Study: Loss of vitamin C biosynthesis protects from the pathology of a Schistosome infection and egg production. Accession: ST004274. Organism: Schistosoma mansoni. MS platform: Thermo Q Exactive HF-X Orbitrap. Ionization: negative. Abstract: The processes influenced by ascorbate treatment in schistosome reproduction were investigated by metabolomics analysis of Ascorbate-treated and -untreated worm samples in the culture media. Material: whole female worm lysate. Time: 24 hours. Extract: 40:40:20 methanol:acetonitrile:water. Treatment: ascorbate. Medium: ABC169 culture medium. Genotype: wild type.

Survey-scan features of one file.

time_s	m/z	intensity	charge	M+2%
305	281.099	1.1e6	1	-
305	236.005	8.6e5	1	-
305	179.067	8.4e5	-	-
305	162.940	7.2e5	-	-
305	254.016	7.0e5	-	-
305	83.025	5.0e5	-	-
305	143.991	4.5e5	-	-
305	109.041	2.6e5	-	-
305	209.949	2.4e5	-	-
305	110.025	1.5e5	-	-
305	273.076	1.2e5	-	-
305	144.030	8.9e4	-	-
305	150.921	8.8e4	-	-
305	204.000	8.8e4	-	-
306	176.049	1.6e5	-	-
307	101.024	1.2e6	1	-
307	269.212	3.1e5	-	-
307	74.025	2.3e5	-	-
307	122.025	1.9e5	-	-
307	128.038	1.7e5	-	-
307	165.067	1.4e5	-	-
308	225.927	2.8e5	-	-
308	146.968	1.2e5	-	-
308	159.965	1.2e5	-	-
308	141.014	9.6e4	-	-
311	255.237	3.2e5	-	-
311	259.120	2.8e5	1	-
311	322.069	2.1e5	-	-
311	255.309	1.2e5	-	-
312	219.978	9.7e4	-	-
313	165.019	1.2e6	-	-
313	259.051	3.8e5	-	-
313	132.868	1.8e5	-	-
313	253.031	1.7e5	-	-
313	131.084	1.2e5	-	-
313	141.020	9.8e4	-	-
313	166.018	8.7e4	-	-
314	130.059	1.1e6	-	-
314	130.114	1.1e6	1	-
314	130.051	6.6e5	-	-
314	203.104	6.5e5	-	-
314	121.031	5.3e5	-	-
314	135.971	5.0e5	-	-
314	253.131	4.0e5	-	-
314	125.900	2.8e5	-	-
314	111.008	2.7e5	-	-
314	122.025	2.4e5	-	-
314	178.097	2.2e5	-	-
314	215.065	2.0e5	-	-
314	167.035	1.7e5	-	-
314	118.051	1.7e5	-	-
314	149.945	1.7e5	-	-
314	133.051	1.7e5	-	-
314	176.088	1.7e5	-	-
314	236.992	1.2e5	-	-
314	271.228	1.1e5	-	-
314	319.095	8.3e4	-	-
315	102.056	1.7e6	1	-
315	247.166	1.5e6	1	-
315	212.090	1.2e6	1	-
315	224.166	8.7e5	1	-
315	247.063	6.7e5	-	-
315	166.054	5.2e5	-	-
315	228.064	4.4e5	-	-
315	117.001	4.0e5	-	-
315	310.124	3.8e5	-	-
315	169.098	2.8e5	-	-
315	244.965	2.5e5	-	-
315	288.077	2.3e5	-	-
315	130.079	2.3e5	-	-
315	174.992	1.8e5	-	-
315	173.046	1.3e5	-	-
315	246.067	1.2e5	-	-
315	191.020	1.1e5	-	-
315	155.005	8.9e4	-	-
316	179.029	2.2e6	-	-
316	286.088	1.1e6	-	-
316	134.036	6.1e5	-	-
316	270.102	5.8e5	-	-
316	174.002	4.7e5	-	-
316	196.056	4.5e5	-	-
316	202.026	4.1e5	-	-
316	85.004	3.6e5	-	-
316	116.025	3.4e5	-	-
316	131.035	3.4e5	-	-
316	147.012	3.3e5	-	-
316	272.099	3.1e5	-	-
316	190.036	2.8e5	-	-
316	152.047	2.5e5	-	-
316	116.035	2.4e5	-	-
316	173.093	2.3e5	-	-
316	181.051	1.9e5	-	-
316	268.058	1.9e5	-	-
316	119.011	1.7e5	-	-
316	135.031	1.6e5	-	-
316	178.072	1.6e5	-	-
316	150.031	1.4e5	-	-
316	189.976	1.1e5	-	-
316	152.048	1.1e5	-	-
316	311.169	8.5e4	-	-
